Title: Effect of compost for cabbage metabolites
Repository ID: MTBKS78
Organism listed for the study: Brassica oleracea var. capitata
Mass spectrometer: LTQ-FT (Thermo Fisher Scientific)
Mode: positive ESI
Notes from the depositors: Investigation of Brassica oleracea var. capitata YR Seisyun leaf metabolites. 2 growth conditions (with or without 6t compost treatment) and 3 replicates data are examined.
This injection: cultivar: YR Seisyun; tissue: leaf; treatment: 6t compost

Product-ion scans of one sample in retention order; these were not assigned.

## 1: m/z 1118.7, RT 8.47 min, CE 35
#1 1100.6|100

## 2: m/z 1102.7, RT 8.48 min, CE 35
#1 1084.7|30
#2 1083.7|21
#3 1044.5|13
#4 1043.3|9
#5 970.8|6
#6 892.4|11
#7 891.5|5
#8 666.3|51
#9 665.3|100
#10 648.2|16
#11 647.3|31
#12 632.4|5
#13 608.3|5
#14 607.3|8
#15 504.3|5
#16 486.2|13
#17 485.2|20
#18 339.2|5

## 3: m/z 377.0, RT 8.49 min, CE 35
#1 309.0|100
#2 308.0|32

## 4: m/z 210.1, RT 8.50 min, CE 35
#1 193.0|100
#2 175.0|6

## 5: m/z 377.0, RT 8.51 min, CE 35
#1 309.0|100
#2 308.0|34

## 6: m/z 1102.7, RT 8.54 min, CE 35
#1 1084.5|48
#2 1083.6|15
#3 1044.5|28
#4 1043.3|8
#5 989.5|8
#6 971.5|10
#7 893.4|7
#8 892.5|14
#9 666.3|90
#10 665.2|100
#11 648.3|26
#12 647.3|26
#13 608.3|8
#14 607.3|9
#15 486.3|20
#16 485.3|27
#17 372.2|6
#18 339.2|13

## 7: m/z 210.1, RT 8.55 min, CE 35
#1 193.0|100
#2 175.0|7

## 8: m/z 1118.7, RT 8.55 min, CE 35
#1 667.2|58
#2 648.5|100
#3 629.4|65

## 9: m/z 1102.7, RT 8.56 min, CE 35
#1 1084.6|32
#2 1083.6|17
#3 1044.5|15
#4 1043.5|15
#5 971.5|8
#6 892.4|10
#7 834.4|6
#8 666.3|69
#9 665.3|100
#10 648.3|22
#11 647.3|31
#12 608.3|8
#13 607.3|7
#14 598.2|5
#15 504.2|6
#16 486.3|17
#17 485.3|22
#18 339.3|8

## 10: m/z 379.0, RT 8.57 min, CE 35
#1 311.0|100
#2 310.0|32

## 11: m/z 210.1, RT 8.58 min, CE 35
#1 193.0|100
#2 175.0|6

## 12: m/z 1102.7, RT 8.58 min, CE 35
#1 1084.7|25
#2 1083.6|13
#3 1044.5|16
#4 1043.5|11
#5 893.5|6
#6 892.5|10
#7 891.7|6
#8 745.4|6
#9 666.3|54
#10 665.2|100
#11 648.3|17
#12 647.3|28
#13 608.4|6
#14 607.4|9
#15 504.2|6
#16 486.3|18
#17 485.3|21
#18 339.2|6
